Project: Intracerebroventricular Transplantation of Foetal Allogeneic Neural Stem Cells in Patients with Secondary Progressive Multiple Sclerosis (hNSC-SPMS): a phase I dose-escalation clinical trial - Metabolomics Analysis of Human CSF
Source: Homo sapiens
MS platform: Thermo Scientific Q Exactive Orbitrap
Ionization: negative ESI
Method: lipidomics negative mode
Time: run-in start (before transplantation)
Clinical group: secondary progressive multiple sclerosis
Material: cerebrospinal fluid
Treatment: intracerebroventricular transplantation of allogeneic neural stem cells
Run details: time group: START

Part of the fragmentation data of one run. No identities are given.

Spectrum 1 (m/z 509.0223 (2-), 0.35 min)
141.0158 100
59.0124 35
222.9364 12
116.9714 8
246.9814 7
223.0193 6
180.9255 5
304.9410 4
263.0136 4
86.6033 3
311.1156 2
485.8047 2
341.0962 2
81.8729 2

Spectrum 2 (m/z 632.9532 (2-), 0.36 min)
141.0158 100
222.9368 32
59.0124 20
304.9395 20
223.0201 14
116.9713 10
246.9817 4
305.0236 4
386.9420 4
304.8583 2
529.4880 2

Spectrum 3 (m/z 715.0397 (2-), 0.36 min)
141.0159 100
222.9366 48
304.9408 32
59.0125 22
223.0197 14
386.9435 14
116.9715 12
305.0237 8
246.9789 7
328.9831 6
92.9263 4
589.9421 4
562.8394 4
241.9095 4

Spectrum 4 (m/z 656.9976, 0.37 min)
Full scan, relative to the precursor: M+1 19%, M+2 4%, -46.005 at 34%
246.9809 100
328.9848 53
141.0162 27
328.9017 9
59.0125 8
410.9900 6
246.8976 4
388.7497 4
323.3701 4
164.8638 4
150.1027 4
71.9570 3
50.9546 3
71.9722 3

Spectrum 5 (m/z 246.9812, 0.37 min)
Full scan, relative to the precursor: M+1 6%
59.0124 100
141.0158 43
182.9882 3
83.0237 2
59.0590 2
152.0937 2

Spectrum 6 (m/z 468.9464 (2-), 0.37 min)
141.0158 100
59.0124 40
222.9363 14
116.9713 8
304.9394 5
223.0197 4

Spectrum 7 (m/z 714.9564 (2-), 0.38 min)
141.0159 100
222.9364 56
304.9400 48
59.0124 22
223.0195 13
116.9713 13
386.9454 12
246.9814 11
586.5583 6
368.6194 6
409.1828 5
697.0234 5
102.6489 5
108.2387 5

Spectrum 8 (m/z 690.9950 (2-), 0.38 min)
116.9712 100
198.8913 36
280.8959 36
141.0159 26
222.9365 20
198.9744 19
59.0124 14
92.9268 10
601.8457 9
362.8992 9
327.8869 9
458.2448 9
388.6667 9
304.8565 9

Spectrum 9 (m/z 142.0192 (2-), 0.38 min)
59.0124 100
60.0158 94
61.0166 3

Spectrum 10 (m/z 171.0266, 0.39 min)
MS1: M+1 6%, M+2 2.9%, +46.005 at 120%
89.0230 100
59.0124 4
94.9637 3
136.1196 3

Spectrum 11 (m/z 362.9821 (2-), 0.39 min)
116.9712 100
92.9267 11
198.8916 9
59.0124 7
141.0160 6

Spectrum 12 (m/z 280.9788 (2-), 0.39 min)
116.9712 100
92.9266 16
59.0123 12
198.8907 4
141.0156 3

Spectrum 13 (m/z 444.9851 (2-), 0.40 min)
116.9711 100
141.0163 12
198.8918 11
59.0124 8
92.9266 7
198.9745 4
452.6386 3
332.2590 3
178.4009 3
229.7146 3
229.1622 3
162.5079 3
57.0174 2
96.8061 2

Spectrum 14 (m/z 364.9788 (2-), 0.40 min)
118.9683 100
94.9235 23
201.0248 21
59.0124 20
200.8899 14
116.9714 10
141.0162 9
156.1402 6
93.3635 6
76.7146 5
105.6936 5
232.2514 5
59.8221 5
113.2621 4

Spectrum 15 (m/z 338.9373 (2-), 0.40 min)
92.9266 100
116.9711 24
62.9531 4
230.6586 3
107.6231 3
58.5717 3
110.7308 3
80.6462 3
88.6505 3
61.4862 3

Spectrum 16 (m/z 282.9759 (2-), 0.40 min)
118.9683 100
59.0124 61
201.0251 43
94.9237 42
223.0279 37
92.9264 11
200.8876 7
103.0390 6
158.0192 6
190.6891 6
102.1063 6
113.6943 6
78.9579 6
104.4273 5

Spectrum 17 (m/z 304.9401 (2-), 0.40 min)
59.0124 100
141.0158 71
116.9712 8
222.9360 3
223.0282 2

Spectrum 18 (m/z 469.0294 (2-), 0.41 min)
141.0158 100
59.0124 44
222.9365 17
116.9712 10
304.9405 5
223.0206 4

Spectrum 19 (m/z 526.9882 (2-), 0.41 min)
116.9712 100
280.8944 14
141.0157 13
198.8925 11
92.9268 10
59.0126 8
508.6895 7
215.7123 7
163.9078 6
155.1983 6
368.3851 6
167.0002 6
160.9167 5
75.7445 5

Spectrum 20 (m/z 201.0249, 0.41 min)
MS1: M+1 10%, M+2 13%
59.0124 100
118.9684 15
201.0249 10
159.0141 6
94.9236 5
157.0349 5
143.0816 2

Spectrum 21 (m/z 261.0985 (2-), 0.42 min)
150.9878 100
261.0982 71
243.0882 21
279.1099 9
93.0002 7
245.0678 6
225.1851 6
144.9031 6
259.0583 5
65.1093 5
90.6674 5
93.1883 5
96.9206 5
129.0052 5

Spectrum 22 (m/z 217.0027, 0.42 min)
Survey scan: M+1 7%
59.0125 100
174.9915 40
217.0031 18
94.9237 8
174.8309 6
174.1106 5
93.0048 4

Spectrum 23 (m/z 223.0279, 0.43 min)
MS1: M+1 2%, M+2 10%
223.0280 100
59.0124 83
141.0158 28
74.9893 4
92.9998 4
149.0085 3
206.9968 3
116.9711 2

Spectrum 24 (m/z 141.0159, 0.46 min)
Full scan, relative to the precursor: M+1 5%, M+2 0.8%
59.0124 100

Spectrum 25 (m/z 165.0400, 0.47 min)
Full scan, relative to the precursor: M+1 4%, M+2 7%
149.0085 100
165.0399 16
92.9999 7
74.9893 5
91.0207 4

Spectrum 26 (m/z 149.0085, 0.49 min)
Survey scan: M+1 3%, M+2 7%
149.0085 100
93.0001 7
74.9892 7
65.0130 5
105.0446 3
65.9970 2
131.0606 2
80.0494 1
91.0285 1
122.0356 1
130.8442 1
66.0336 1
58.0540 1
75.9543 1

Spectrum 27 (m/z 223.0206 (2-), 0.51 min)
59.0124 100
141.0158 30
149.0082 15
74.9894 14
93.0000 12
206.9964 12
241.0378 9
137.4398 2

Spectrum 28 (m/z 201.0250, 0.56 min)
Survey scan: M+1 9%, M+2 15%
59.0124 100
201.0248 14
159.0142 6
157.0345 4

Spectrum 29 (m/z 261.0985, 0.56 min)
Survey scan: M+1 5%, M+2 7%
150.9878 100
261.0988 69
243.0882 18
203.9421 9
159.9572 9
74.9895 9
93.0000 8
194.8673 8
55.9226 7

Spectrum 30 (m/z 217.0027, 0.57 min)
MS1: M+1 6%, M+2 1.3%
59.0124 100
174.9916 41
217.0022 16
155.1133 3
58.9322 2

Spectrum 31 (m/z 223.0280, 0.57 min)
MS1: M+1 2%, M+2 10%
223.0279 100
59.0124 12
74.9893 5
149.0082 4
92.9998 4
141.0160 3
206.9960 2

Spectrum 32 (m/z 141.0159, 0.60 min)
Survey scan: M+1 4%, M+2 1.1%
59.0124 100

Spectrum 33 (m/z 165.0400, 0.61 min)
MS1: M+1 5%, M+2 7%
149.0085 100
165.0399 16
93.0000 6
74.9893 6
91.0207 4
150.0080 2

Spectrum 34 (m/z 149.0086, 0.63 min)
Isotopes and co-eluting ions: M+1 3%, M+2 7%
149.0085 100
65.9970 7
74.9893 7
65.0131 5
93.0001 5
131.0602 4
91.0285 4
125.8943 3
80.0494 2
84.0442 2
75.9676 2
59.9900 2

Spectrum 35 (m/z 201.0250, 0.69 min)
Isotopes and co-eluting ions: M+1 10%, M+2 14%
59.0124 100
201.0249 12
157.0349 5
159.0140 4

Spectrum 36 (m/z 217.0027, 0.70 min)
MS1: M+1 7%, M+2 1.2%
59.0124 100
174.9917 50
217.0025 19
132.9806 4
131.8716 2
200.1690 2

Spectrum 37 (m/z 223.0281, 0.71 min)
223.0280 100
59.0124 5
74.9893 5
149.0088 3
93.0000 3
206.9962 2
141.0153 1
127.0609 1
212.2290 1

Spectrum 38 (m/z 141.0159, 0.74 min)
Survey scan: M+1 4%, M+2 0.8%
59.0124 100

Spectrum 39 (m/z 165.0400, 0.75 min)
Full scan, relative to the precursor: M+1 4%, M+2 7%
149.0085 100
165.0400 17
93.0000 6
74.9893 5
91.0204 4

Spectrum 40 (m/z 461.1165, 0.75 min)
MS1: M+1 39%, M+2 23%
371.0662 100
89.0414 81
281.0154 25
339.0030 14
461.1190 6
445.0842 6
282.9952 6
355.0354 5
203.1078 5
60.0588 4
162.8192 4
53.9184 3

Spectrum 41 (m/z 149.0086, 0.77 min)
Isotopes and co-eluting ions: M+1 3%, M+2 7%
149.0086 100
65.0131 19
131.0603 13
65.9971 11
91.0291 10
74.9895 8
67.0286 6
84.0443 6
107.0600 6
92.9995 5
55.9325 4

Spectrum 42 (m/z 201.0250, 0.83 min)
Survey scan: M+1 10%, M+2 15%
59.0124 100
201.0251 13
159.0139 5
157.0347 4

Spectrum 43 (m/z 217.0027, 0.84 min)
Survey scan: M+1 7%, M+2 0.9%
59.0124 100
174.9917 41
217.0029 14
132.9807 3

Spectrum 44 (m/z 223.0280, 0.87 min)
223.0280 100
92.9999 5
74.9895 4
149.0084 3
59.0123 3
206.9975 1
81.8837 1
67.9962 1

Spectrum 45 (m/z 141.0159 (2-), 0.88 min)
59.0124 100

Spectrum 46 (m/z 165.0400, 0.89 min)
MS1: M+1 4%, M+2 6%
149.0085 100
165.0399 15
93.0000 6
91.0205 5
74.9892 4

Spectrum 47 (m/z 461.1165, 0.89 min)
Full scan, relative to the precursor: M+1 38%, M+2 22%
371.0662 100
89.0414 68
281.0158 33
339.0064 10
445.0871 9
355.0363 7
350.7897 5
125.9228 4

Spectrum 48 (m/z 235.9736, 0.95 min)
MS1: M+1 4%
59.0124 100
191.9833 5
219.3878 4
81.7532 4
142.4562 4
85.1614 4
94.4132 3
120.4549 3
216.6569 3
81.6640 3
96.3926 3
103.5689 3
94.0075 3
56.7244 3

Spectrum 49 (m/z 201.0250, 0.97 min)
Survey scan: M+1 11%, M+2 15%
59.0124 100
201.0250 15
159.0137 6
157.0346 5

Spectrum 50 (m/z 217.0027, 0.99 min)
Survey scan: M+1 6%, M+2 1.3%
59.0124 100
174.9915 38
217.0026 16
132.9811 3

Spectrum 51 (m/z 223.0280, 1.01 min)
223.0281 100
74.9892 4
92.9997 4
149.0085 3
206.9967 2
59.0123 2
212.0597 1
188.2061 1

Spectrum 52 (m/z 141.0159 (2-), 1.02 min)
59.0124 100

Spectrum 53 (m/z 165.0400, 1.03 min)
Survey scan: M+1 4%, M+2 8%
149.0085 100
165.0399 15
92.9999 7
74.9893 6
91.0209 3

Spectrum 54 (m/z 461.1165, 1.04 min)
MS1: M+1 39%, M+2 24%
371.0656 100
89.0414 97
281.0154 28
339.0056 15
445.0866 8
282.9954 8
355.0360 8
461.1161 6
180.9659 5
277.9537 4

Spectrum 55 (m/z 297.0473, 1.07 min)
297.0469 100
149.0083 84
264.9848 48
281.0143 25
99.1061 15
58.9672 13

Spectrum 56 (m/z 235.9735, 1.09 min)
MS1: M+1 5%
59.0124 100
171.2843 3
68.4135 3
179.7511 3
176.4329 3
125.3870 3
143.0928 3
51.2282 2
57.5053 2

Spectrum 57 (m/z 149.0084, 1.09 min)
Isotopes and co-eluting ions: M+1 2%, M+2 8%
149.0084 100
65.0130 26
131.0604 19
65.9970 17
108.0441 11
91.0288 10
74.9891 9
107.0599 8
61.9868 6
78.8901 6
52.9198 5

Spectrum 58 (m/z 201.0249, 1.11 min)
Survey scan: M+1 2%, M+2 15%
59.0124 100
201.0250 13
159.0140 5
157.0347 5

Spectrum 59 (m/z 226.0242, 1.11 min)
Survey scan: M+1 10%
226.0257 100
94.9966 2
74.9895 2
83.9021 2

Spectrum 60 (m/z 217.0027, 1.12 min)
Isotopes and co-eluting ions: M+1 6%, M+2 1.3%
59.0124 100
174.9915 42
217.0027 15
132.9809 3

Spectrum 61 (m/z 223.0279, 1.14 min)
223.0280 100
74.9892 6
149.0086 4
206.9972 2
93.0000 2

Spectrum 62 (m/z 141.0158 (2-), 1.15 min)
59.0124 100

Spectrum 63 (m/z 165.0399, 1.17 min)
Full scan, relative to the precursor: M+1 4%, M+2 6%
149.0085 100
165.0397 14
93.0000 7
74.9893 3
91.0207 3

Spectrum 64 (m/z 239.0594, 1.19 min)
223.0279 100
91.0207 10
74.9893 3

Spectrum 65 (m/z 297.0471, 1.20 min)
297.0469 100
149.0085 68
264.9846 35
281.0172 14
136.9561 8
272.0599 8
163.9617 8
110.1155 7
64.9990 7

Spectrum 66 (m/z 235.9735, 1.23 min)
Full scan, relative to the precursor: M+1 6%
59.0124 100
191.9829 6
178.8455 3
235.9740 3
142.1525 3
69.0866 3
51.9717 3
99.8716 2

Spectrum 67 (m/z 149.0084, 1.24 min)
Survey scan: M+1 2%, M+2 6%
149.0085 100
131.0603 14
65.0133 10
91.0289 10
65.9970 10
74.9895 8
93.0000 8
108.0440 7
67.0288 5
76.0870 4

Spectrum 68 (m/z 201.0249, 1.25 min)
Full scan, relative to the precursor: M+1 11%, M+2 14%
59.0124 100
201.0249 12
159.0139 6
157.0347 6

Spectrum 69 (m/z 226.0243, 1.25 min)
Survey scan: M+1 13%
226.0260 100
209.9931 4
100.2651 3
134.2400 3
81.7454 3
166.4223 3
119.4466 3
53.9032 3
77.6931 3
71.4012 3
78.3810 2

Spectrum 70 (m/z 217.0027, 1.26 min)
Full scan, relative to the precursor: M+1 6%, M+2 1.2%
59.0124 100
174.9916 39
217.0025 15
132.9808 4

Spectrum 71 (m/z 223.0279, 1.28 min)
223.0280 100
74.9893 6
149.0084 4
93.0000 2
206.9965 2
59.9657 1

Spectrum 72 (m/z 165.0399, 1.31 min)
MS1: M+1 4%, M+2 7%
149.0085 100
165.0397 17
93.0003 6
74.9892 5
91.0207 4

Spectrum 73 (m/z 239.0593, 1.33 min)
223.0279 100
91.0207 11
74.9893 3
149.0085 3

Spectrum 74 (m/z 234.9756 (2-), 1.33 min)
59.0124 100
207.9510 6
148.9381 4
107.2876 3
245.0057 3
179.0416 3
130.9478 3
78.7349 3
56.1979 2
53.3045 2

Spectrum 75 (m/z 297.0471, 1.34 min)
297.0473 100
149.0086 73
264.9852 43
281.0168 25
160.1335 5
129.9626 5
55.0860 5

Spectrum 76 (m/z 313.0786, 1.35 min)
91.0207 100
93.0000 14
74.9895 10
221.0556 5
277.2338 4
110.9332 4

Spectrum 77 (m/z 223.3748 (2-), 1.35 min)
74.9893 100
149.0084 71
92.9998 60
206.9965 43
241.0376 34
223.3778 11

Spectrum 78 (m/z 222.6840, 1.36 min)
74.9893 100
149.0085 62
206.9964 56
92.9999 43
59.9658 11

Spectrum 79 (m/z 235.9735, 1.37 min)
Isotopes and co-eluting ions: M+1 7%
59.0124 100
208.9511 3
55.0245 2
62.0531 2

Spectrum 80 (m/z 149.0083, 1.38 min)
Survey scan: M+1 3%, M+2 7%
149.0085 100
93.0001 12
65.0130 10
74.9895 8
65.9972 6
91.0291 5
131.0604 5
105.0448 5
107.0599 4
80.0490 4
77.9949 3

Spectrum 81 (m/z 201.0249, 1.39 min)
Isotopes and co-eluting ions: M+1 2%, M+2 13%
59.0124 100
201.0249 11
159.0139 5
157.0346 5

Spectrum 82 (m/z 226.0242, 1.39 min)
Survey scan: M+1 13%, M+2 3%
226.0258 100
209.9942 3
209.9759 3
74.9892 2

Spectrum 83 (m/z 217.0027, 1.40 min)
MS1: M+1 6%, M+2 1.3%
59.0124 100
174.9916 45
217.0026 13

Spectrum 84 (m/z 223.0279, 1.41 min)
223.0279 100
74.9893 5
149.0086 4
92.9999 2
206.9969 2

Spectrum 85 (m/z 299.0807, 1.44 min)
59.0124 100
282.9947 26
149.0085 19
239.0593 13
167.0186 7
150.9877 5
266.9620 3

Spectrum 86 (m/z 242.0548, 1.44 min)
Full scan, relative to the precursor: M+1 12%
226.0257 100
224.0283 41
225.0249 10
91.0206 5
150.0085 3
93.0176 3
242.0570 2
74.9893 2
93.0000 2
224.0508 2
92.0203 2

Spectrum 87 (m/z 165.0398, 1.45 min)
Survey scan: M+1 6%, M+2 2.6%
149.0085 100
165.0397 15
92.9999 7
74.9892 6
91.0207 4

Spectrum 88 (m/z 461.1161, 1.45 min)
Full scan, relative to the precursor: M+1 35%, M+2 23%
371.0661 100
89.0414 89
281.0155 26
339.0031 12
355.0341 9
445.0866 6
282.9951 5
411.3981 3

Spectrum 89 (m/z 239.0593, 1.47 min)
223.0280 100
91.0207 10
149.0085 6
74.9892 3

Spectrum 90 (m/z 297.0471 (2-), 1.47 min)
297.0472 100
149.0086 70
299.0265 53
264.9843 40
281.0163 18
315.0585 15
282.9960 9
182.4057 4
313.0660 4
215.9779 4
145.0455 4
121.1228 4
58.2039 4
176.0537 4

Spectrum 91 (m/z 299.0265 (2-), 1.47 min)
59.0124 100
282.9949 31
299.0221 20
149.0085 19
239.0601 13
301.0074 7
223.0295 6
167.0197 4
266.9845 4
150.9875 4
151.0057 3
291.7198 3
